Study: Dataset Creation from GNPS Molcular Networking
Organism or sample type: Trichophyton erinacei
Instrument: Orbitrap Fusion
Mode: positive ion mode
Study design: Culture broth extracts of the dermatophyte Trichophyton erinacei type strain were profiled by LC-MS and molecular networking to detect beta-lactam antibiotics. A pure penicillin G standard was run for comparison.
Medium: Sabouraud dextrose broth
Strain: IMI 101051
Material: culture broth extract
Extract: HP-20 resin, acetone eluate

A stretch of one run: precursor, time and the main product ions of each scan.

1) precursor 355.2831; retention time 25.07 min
127.1411(67) / 128.1190(8)
137.1020(7) / 155.1051(100)
156.0021(7)

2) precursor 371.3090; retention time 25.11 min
111.0651(12) / 129.1061(51)
147.1001(36) / 241.1971(37)
259.0881(100) / 259.7500(8)

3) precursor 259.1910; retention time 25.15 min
111.0441(5) / 129.0631(65)
147.0461(100) / 241.1471(50)

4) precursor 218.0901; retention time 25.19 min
136.0841(11) / 144.0721(14)
162.2051(14) / 164.0300(9)
172.0491(100) / 173.1221(14)
177.1391(10) / 190.1021(62)
200.1060(19) / 201.1731(8)

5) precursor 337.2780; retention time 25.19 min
107.0461(42) / 109.1151(59)
121.0820(43) / 123.0910(55)
133.0771(46) / 135.1201(59)
161.0871(45) / 175.1280(56)
245.2170(66) / 263.2101(100)

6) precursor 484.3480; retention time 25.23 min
236.1481(14) / 466.3391(100)
467.3650(18)

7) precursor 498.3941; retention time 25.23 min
236.1591(14) / 480.3831(100)
481.3750(27)

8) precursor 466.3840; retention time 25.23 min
144.1081(100) / 145.0180(6)
162.0191(13) / 200.1771(29)
201.0770(5) / 218.1521(5)
379.2560(50) / 380.2790(16)
422.3411(72) / 423.3181(25)

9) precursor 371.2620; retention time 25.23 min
111.0801(12) / 129.0481(46)
147.0451(40) / 239.9801(2)
241.1681(35) / 259.1031(100)

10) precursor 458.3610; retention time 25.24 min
236.1441(15) / 440.2881(100)
441.3111(25)

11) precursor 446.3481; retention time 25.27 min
236.2160(15) / 428.3271(100)
429.2760(15)

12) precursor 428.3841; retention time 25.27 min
144.1371(100) / 145.0541(5)
162.0761(10) / 200.1621(21)
218.1561(5) / 341.2661(42)
342.1990(8) / 369.2021(2)
384.3191(43) / 385.3481(9)

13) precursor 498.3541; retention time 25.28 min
236.1850(12) / 480.3701(100)
481.3470(19)

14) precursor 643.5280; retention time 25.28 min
341.2771(7) / 363.2531(42)
364.2450(8) / 393.3181(13)
394.2791(3) / 415.2801(100)
416.2501(23)

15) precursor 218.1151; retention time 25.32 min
136.0461(12) / 138.0611(9)
144.1371(19) / 162.0831(17)
172.1371(100) / 173.1311(20)
190.1221(61) / 191.0250(15)
200.0700(19) / 201.0261(10)

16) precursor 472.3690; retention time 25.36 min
236.1550(14) / 454.3710(100)
455.3310(28)

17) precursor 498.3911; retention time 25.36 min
236.1561(13) / 480.3681(100)
481.3800(22)

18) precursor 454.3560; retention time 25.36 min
144.1211(100) / 145.0821(7)
162.0861(11) / 200.1341(30)
201.0950(3) / 218.1841(4)
367.3110(55) / 368.2601(15)
410.3621(63) / 411.3880(13)

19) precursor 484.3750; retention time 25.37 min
236.1641(12) / 466.3590(100)
467.3770(24)

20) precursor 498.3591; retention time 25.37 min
236.1821(12) / 480.3891(100)
481.3660(27)

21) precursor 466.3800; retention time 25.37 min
144.1111(100) / 145.0870(7)
162.0581(15) / 200.0781(30)
201.0720(4) / 218.0931(6)
379.2511(54) / 380.2661(17)
422.3291(63) / 423.3150(19)

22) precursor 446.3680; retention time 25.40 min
236.1481(16) / 428.3321(100)
429.3030(21)

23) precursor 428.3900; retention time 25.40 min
144.0981(100) / 145.0911(5)
162.1221(9) / 200.1081(22)
218.1641(4) / 341.2681(45)
342.2201(7) / 384.3221(41)
385.3160(10)

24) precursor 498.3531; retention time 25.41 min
236.1661(13) / 480.4240(100)
481.4131(22)

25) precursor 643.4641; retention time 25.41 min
341.2480(8) / 363.2191(45)
364.1520(9) / 387.2791(8)
391.2711(4) / 393.3061(13)
394.2631(2) / 415.2761(100)
416.2690(25)

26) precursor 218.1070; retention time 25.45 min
138.0390(8) / 144.0421(18)
162.0790(15) / 172.0611(100)
173.0361(18) / 177.0340(9)
189.1221(7) / 190.1031(58)
191.0931(10) / 200.1591(19)

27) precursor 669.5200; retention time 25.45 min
367.3751(8) / 389.2141(61)
390.1720(15) / 391.3000(3)
393.2681(11) / 413.0981(3)
415.3231(100) / 416.3021(22)

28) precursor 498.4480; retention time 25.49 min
236.1720(13) / 480.4471(100)
481.3560(20)

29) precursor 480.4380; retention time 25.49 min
144.0961(98) / 145.1101(5)
162.1581(13) / 200.1811(36)
201.1391(3) / 218.1681(7)
393.3050(77) / 394.2410(15)
436.3421(100) / 437.3290(22)

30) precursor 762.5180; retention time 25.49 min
236.1620(6) / 237.1271(4)
480.4160(29) / 481.3900(57)
482.3500(30) / 483.3730(3)
498.4030(47) / 499.3570(100)
500.3320(54) / 501.4270(6)

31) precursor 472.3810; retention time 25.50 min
236.1181(15) / 237.0681(2)
454.3111(100) / 455.3260(26)

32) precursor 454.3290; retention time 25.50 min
144.0871(100) / 145.0940(5)
162.1250(13) / 200.1671(31)
201.0560(3) / 218.2311(4)
367.2931(48) / 368.2750(10)
410.3831(61) / 411.3611(12)

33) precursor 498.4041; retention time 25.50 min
236.1251(12) / 237.1041(3)
480.3581(100) / 481.3550(35)

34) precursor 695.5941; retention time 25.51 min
393.2951(12) / 394.2751(3)
415.2831(100) / 416.2480(27)

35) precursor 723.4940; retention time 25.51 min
443.3021(100) / 444.3051(30)
445.3200(7) / 516.3290(6)
612.4560(6) / 637.3950(6)
666.4601(27) / 667.4520(10)
679.5370(24) / 680.4830(12)

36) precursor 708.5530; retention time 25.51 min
337.1211(2) / 406.3271(24)
407.3151(6) / 428.3091(100)
429.2121(26) / 429.9550(2)

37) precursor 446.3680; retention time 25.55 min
236.1651(15) / 237.1230(2)
428.3021(100) / 429.3060(24)

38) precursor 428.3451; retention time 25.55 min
144.1051(100) / 145.0751(7)
162.0831(9) / 200.1381(21)
201.1551(3) / 218.1500(3)
341.2291(43) / 342.2170(10)
384.3461(43) / 385.2880(10)

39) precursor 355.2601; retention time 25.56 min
109.0100(6) / 127.1091(100)
137.1440(14) / 155.1001(100)
156.0790(8) / 201.1780(2)

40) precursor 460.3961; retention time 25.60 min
236.1821(14) / 442.3671(100)
443.3460(22)

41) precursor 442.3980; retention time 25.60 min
144.1281(100) / 145.1121(5)
162.1051(9) / 200.1191(23)
201.0471(2) / 218.1371(4)
355.2831(51) / 356.2271(9)
398.3631(52) / 399.3820(13)

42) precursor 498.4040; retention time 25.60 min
236.1701(10) / 480.3811(100)
481.3430(16)

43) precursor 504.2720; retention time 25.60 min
154.9911(11) / 245.1961(32)
263.2200(100) / 264.0831(8)
350.2631(6) / 417.2081(65)
418.2711(3) / 458.2081(3)
476.2841(4) / 486.2560(4)

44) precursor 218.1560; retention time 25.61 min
136.0470(17) / 144.1071(10)
162.0990(19) / 172.0921(100)
173.1041(15) / 177.0591(8)
189.0841(11) / 190.0691(55)
191.0521(13) / 200.0531(17)

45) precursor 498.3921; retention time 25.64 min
236.1491(13) / 480.3730(100)
481.3391(26)

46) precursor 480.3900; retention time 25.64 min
144.1671(100) / 145.0461(9)
162.1601(12) / 200.1311(39)
201.1171(4) / 218.1631(8)
393.2711(70) / 394.2590(20)
436.3721(92) / 437.3660(30)

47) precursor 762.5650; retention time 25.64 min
235.9960(5) / 480.3340(20)
481.3801(37) / 482.2961(8)
483.0770(2) / 498.2390(17)
499.3941(100) / 500.3881(17)

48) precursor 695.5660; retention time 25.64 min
393.3101(12) / 394.2731(3)
415.2870(100) / 416.2430(25)

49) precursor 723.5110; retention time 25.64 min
443.2791(100) / 444.3040(38)
516.3051(6) / 572.3280(7)
612.4510(8) / 638.5391(7)
666.4731(16) / 667.4451(10)
679.4641(24) / 680.5050(15)

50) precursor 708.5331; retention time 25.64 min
337.2650(3) / 406.3351(22)
407.3551(5) / 428.2731(100)
429.3020(29)

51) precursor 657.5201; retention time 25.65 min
355.2891(9) / 377.2541(47)
378.2240(10) / 379.3381(4)
391.3050(14) / 393.3470(14)
401.2521(25) / 402.2780(7)
415.2310(100) / 416.2430(27)

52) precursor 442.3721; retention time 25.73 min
144.0761(100) / 145.0841(7)
162.1271(12) / 200.1241(27)
201.0681(3) / 218.1361(5)
355.2830(49) / 356.2391(11)
398.3391(44) / 399.3591(8)

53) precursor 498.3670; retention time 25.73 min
236.1981(13) / 480.3351(100)
481.3470(26)

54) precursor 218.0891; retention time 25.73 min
138.0591(9) / 143.9911(14)
162.0941(13) / 172.0431(100)
173.0321(20) / 177.0441(8)
189.1041(8) / 190.0781(62)
190.9640(15) / 200.0190(9)

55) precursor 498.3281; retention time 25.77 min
236.1681(12) / 480.3730(100)
481.3680(18)

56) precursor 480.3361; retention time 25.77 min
144.0951(100) / 145.0951(5)
162.1191(13) / 200.1721(38)
201.1761(3) / 218.1961(6)
393.3040(81) / 394.2480(16)
436.3871(95) / 437.3510(23)

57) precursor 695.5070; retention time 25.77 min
393.2921(12) / 394.2691(3)
415.2991(100) / 416.2231(24)

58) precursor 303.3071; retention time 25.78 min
121.1250(50) / 123.1651(25)
135.1161(100) / 163.2131(67)
177.2061(54) / 191.2231(59)
205.2511(54) / 219.2101(52)
233.2201(37) / 247.2161(49)

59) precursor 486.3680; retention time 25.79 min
236.1801(12) / 467.2861(5)
468.3291(100) / 469.3060(25)

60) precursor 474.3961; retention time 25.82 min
236.1901(14) / 237.1580(2)
455.5101(11) / 456.3421(100)
457.3690(30) / 458.2631(3)

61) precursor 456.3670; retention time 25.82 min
144.1211(100) / 145.1081(7)
162.1031(15) / 200.1741(28)
201.0991(3) / 369.3140(49)
370.2890(9) / 411.3091(3)
412.3680(52) / 413.4000(14)

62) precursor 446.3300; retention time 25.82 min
236.0961(17) / 428.3381(100)
429.3491(29)

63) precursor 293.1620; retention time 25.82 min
85.0840(6) / 127.1141(14)
149.1111(100) / 167.0311(35)
275.1051(13)

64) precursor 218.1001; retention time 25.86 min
136.0980(9) / 144.0751(13)
162.0291(10) / 164.0751(7)
172.0851(100) / 173.1231(15)
176.9861(8) / 190.1441(50)
191.1101(8) / 200.1161(15)

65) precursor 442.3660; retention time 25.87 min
144.1101(100) / 145.1261(12)
162.1391(9) / 200.1441(27)
200.9851(2) / 218.2461(7)
355.2820(51) / 356.2531(13)
398.3290(57) / 399.3061(19)

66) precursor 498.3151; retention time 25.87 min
236.2110(13) / 480.3511(100)
481.3300(19)

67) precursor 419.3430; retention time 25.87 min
127.1581(34) / 149.0091(35)
167.0121(3) / 274.3101(17)
275.1411(100) / 293.1761(62)

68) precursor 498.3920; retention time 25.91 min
236.1921(11) / 480.3081(100)
481.3610(26)

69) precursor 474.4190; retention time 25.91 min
236.1431(14) / 456.3680(100)
457.3420(31)

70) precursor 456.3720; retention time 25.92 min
144.0881(100) / 145.1390(7)
162.0971(12) / 200.1371(29)
201.0870(3) / 218.1921(5)
369.3151(56) / 370.3141(11)
412.3720(66) / 413.3340(16)

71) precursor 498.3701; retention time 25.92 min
236.1351(11) / 480.3951(100)
481.3350(18)

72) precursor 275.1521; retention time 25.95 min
85.0571(81) / 127.0641(100)
149.0580(63)

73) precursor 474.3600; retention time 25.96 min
236.1591(15) / 455.4671(11)
456.3840(100) / 457.3260(29)

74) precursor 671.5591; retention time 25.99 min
369.2881(8) / 391.2780(51)
392.2590(10) / 393.2680(13)
394.2910(3) / 415.3170(100)
416.2570(23)

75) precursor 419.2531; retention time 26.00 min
127.0781(26) / 149.0441(44)
275.1931(100) / 293.1511(31)

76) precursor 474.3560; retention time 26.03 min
236.0991(14) / 456.3271(100)
457.3361(30)

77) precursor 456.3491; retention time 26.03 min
144.1451(100) / 145.0901(7)
162.0951(13) / 200.1671(32)
201.1181(2) / 218.0840(3)
369.2940(56) / 370.2610(14)
412.3381(63) / 413.3570(16)

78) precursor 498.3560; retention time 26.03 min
236.0431(12) / 480.3260(100)
481.3540(28)

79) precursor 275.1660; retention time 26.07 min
71.1941(5) / 85.0501(50)
127.1321(71) / 149.0671(100)
149.7020(3)

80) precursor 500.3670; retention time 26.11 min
236.1091(15) / 236.9551(3)
481.3721(32) / 482.3410(100)
483.3430(23)

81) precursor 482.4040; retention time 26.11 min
144.1401(100) / 145.1040(11)
162.0431(9) / 200.1751(37)
394.3611(14) / 395.3000(80)
396.2950(17) / 437.4491(19)
438.4301(83) / 439.4050(32)

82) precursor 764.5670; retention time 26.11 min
480.3911(27) / 481.3581(50)
482.3710(49) / 483.3660(53)
484.3421(32) / 498.3920(40)
499.4041(85) / 500.3541(82)
501.3751(100) / 502.4331(54)

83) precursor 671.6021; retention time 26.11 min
369.2961(8) / 391.2610(53)
392.2521(11) / 393.2921(13)
394.3170(3) / 415.2971(100)
416.2540(25)

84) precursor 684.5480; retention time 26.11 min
313.2440(2) / 382.3741(11)
383.4471(3) / 404.3411(53)
405.2780(14) / 406.3421(18)
407.3130(4) / 428.3080(100)
429.2540(19) / 684.5381(17)

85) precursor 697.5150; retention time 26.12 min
393.2780(14) / 395.3291(9)
396.3421(4) / 415.2701(98)
416.2721(33) / 417.2900(100)
418.2671(26)

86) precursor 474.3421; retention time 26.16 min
236.1691(14) / 456.3780(100)
457.3280(27)

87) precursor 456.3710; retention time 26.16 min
144.0931(100) / 144.9991(8)
162.1741(13) / 200.1121(25)
218.1371(5) / 369.2641(58)
370.3021(14) / 397.2660(3)
412.3421(59) / 413.3091(14)

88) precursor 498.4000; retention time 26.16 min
236.1601(12) / 480.3840(100)
481.3790(22)

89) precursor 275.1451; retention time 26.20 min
85.0231(19) / 127.1401(21)
149.0511(100)

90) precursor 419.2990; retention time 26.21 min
127.1341(14) / 148.9861(83)
149.9221(2) / 275.0401(100)
293.1450(20)

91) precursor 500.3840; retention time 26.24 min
236.1661(18) / 236.9950(3)
481.3981(38) / 482.3600(100)
483.3891(23)

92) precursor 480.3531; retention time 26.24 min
144.1100(100) / 145.0981(10)
162.1361(15) / 167.0590(2)
200.1321(21) / 218.1640(7)
393.2801(58) / 394.3111(17)
436.2740(83) / 437.2920(12)

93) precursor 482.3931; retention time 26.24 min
144.0360(83) / 145.0851(11)
200.1521(47) / 201.0051(28)
394.1980(12) / 395.2891(89)
396.3000(29) / 437.3200(34)
438.3671(100) / 439.3340(54)

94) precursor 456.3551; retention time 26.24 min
144.0641(100) / 162.1650(10)
200.1831(35) / 369.3031(50)
370.3141(14) / 412.2870(62)
413.1781(23) / 414.1561(6)
438.4890(18) / 439.3831(7)

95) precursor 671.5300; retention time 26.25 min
369.3121(8) / 370.2580(2)
391.2761(48) / 392.2941(11)
393.3031(14) / 394.3410(4)
415.2910(100) / 416.2870(26)

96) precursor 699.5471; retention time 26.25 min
420.2361(37) / 443.2360(100)
444.1280(36) / 492.5641(28)
613.3301(32) / 614.4631(25)
642.5100(26) / 643.5021(23)
655.3920(22) / 656.4310(34)

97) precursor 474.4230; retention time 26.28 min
236.1561(14) / 456.3750(100)
457.3791(30)

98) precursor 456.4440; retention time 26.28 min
144.1341(100) / 145.0871(5)
162.1011(12) / 200.1531(26)
218.1441(6) / 369.2941(53)
370.3281(10) / 397.2910(2)
412.3951(64) / 413.4070(15)

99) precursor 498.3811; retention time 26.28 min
236.1571(11) / 480.3521(100)
481.3510(13)

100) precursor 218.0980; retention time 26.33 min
138.0220(9) / 144.0640(11)
147.0651(9) / 162.0871(15)
172.0791(100) / 172.9931(16)
177.0630(8) / 190.0401(53)
191.0821(12) / 200.1501(11)
